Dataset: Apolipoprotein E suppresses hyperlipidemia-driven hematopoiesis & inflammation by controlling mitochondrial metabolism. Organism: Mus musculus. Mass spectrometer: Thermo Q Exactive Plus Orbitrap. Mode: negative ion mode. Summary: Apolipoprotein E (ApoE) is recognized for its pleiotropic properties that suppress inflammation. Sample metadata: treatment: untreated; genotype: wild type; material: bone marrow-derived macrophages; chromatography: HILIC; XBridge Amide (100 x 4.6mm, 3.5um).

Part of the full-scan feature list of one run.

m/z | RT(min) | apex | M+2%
158.912 | 17.28 | 1.0e5 | -
125.900 | 17.31 | 1.1e5 | -
119.305 | 17.31 | 6.5e4 | -
176.950 | 17.34 | 4.3e4 | -
232.970 | 17.37 | 4.2e4 | -
273.057 | 17.40 | 1.3e5 | -
141.012 | 17.40 | 1.2e5 | -
357.079 | 17.40 | 5.8e4 | -
399.108 | 17.40 | 5.8e4 | -
134.950 | 17.40 | 5.8e4 | -
300.068 | 17.43 | 1.9e5 | -
309.102 | 17.43 | 9.8e4 | -
278.011 | 17.43 | 7.9e4 | -
61.020 | 17.43 | 5.9e4 | -
351.112 | 17.43 | 4.6e4 | -
361.055 | 17.43 | 4.4e4 | -
124.999 | 17.43 | 4.2e4 | -
122.025 | 17.46 | 8.1e4 | -
141.192 | 17.52 | 1.4e5 | -
155.203 | 17.52 | 1.3e5 | -
140.844 | 17.52 | 8.4e4 | -
328.063 | 17.52 | 7.8e4 | -
314.084 | 17.52 | 7.8e4 | -
154.803 | 17.52 | 7.5e4 | -
157.196 | 17.52 | 5.1e4 | -
118.901 | 17.52 | 4.9e4 | -
60.066 | 17.52 | 4.9e4 | -
356.094 | 17.52 | 4.7e4 | -
140.972 | 17.52 | 4.3e4 | -
125.900 | 17.55 | 1.1e5 | -
400.102 | 17.57 | 9.9e4 | -
158.912 | 17.57 | 9.2e4 | -
76.970 | 17.57 | 5.9e4 | -
276.040 | 17.57 | 5.0e4 | -
303.067 | 17.60 | 7.8e4 | -
302.065 | 17.63 | 7.5e4 | -
398.105 | 17.69 | 2.4e5 | -
125.900 | 17.69 | 1.1e5 | -
278.011 | 17.72 | 5.2e4 | -
60.018 | 17.75 | 9.6e4 | -
76.970 | 17.75 | 6.5e4 | -
133.052 | 17.81 | 1.4e5 | -
76.970 | 17.84 | 9.3e4 | -
61.020 | 17.84 | 5.2e4 | -
306.024 | 17.84 | 4.4e4 | -
155.403 | 17.90 | 9.3e4 | -
89.199 | 17.92 | 6.3e4 | -
133.014 | 17.98 | 8.8e5 | -
154.800 | 17.98 | 1.0e5 | -
118.900 | 17.98 | 8.0e4 | -
154.995 | 18.01 | 1.4e5 | -
140.671 | 18.01 | 7.9e4 | -
158.910 | 18.01 | 6.7e4 | -
94.981 | 18.04 | 9.8e5 | -
141.012 | 18.04 | 1.2e5 | -
158.912 | 18.04 | 1.1e5 | -
60.018 | 18.10 | 9.1e4 | -
133.014 | 18.13 | 9.7e5 | -
125.900 | 18.15 | 9.7e4 | -
122.025 | 18.21 | 8.0e4 | -
140.671 | 18.21 | 7.4e4 | -
154.604 | 18.21 | 7.0e4 | -
118.767 | 18.21 | 6.2e4 | -
88.851 | 18.21 | 5.2e4 | -
94.981 | 18.24 | 1.1e6 | -
76.970 | 18.24 | 7.6e4 | -
89.028 | 18.30 | 6.5e4 | -
141.191 | 18.36 | 1.0e5 | -
119.170 | 18.36 | 8.4e4 | -
89.112 | 18.36 | 7.7e4 | -
157.196 | 18.36 | 4.2e4 | -
154.800 | 18.38 | 1.3e5 | -
140.844 | 18.38 | 1.2e5 | -
88.937 | 18.38 | 8.7e4 | -
208.927 | 18.38 | 5.5e4 | -
278.011 | 18.38 | 5.4e4 | -
304.052 | 18.38 | 4.3e4 | -
209.250 | 18.38 | 4.2e4 | -
158.912 | 18.41 | 1.2e5 | -
76.970 | 18.41 | 9.4e4 | -
154.602 | 18.41 | 8.4e4 | -
208.925 | 18.41 | 5.7e4 | -
125.900 | 18.44 | 1.2e5 | -
140.670 | 18.44 | 8.0e4 | -
60.020 | 18.44 | 7.5e4 | -
118.766 | 18.44 | 6.5e4 | -
88.850 | 18.44 | 6.2e4 | -
133.014 | 18.50 | 9.3e5 | -
141.365 | 18.53 | 9.6e4 | -
119.305 | 18.53 | 6.6e4 | -
89.199 | 18.53 | 6.4e4 | -
133.014 | 18.64 | 9.1e5 | -
125.900 | 18.67 | 1.1e5 | -
133.014 | 18.73 | 8.9e5 | -
278.011 | 18.73 | 5.9e4 | -
60.018 | 18.84 | 1.0e5 | -
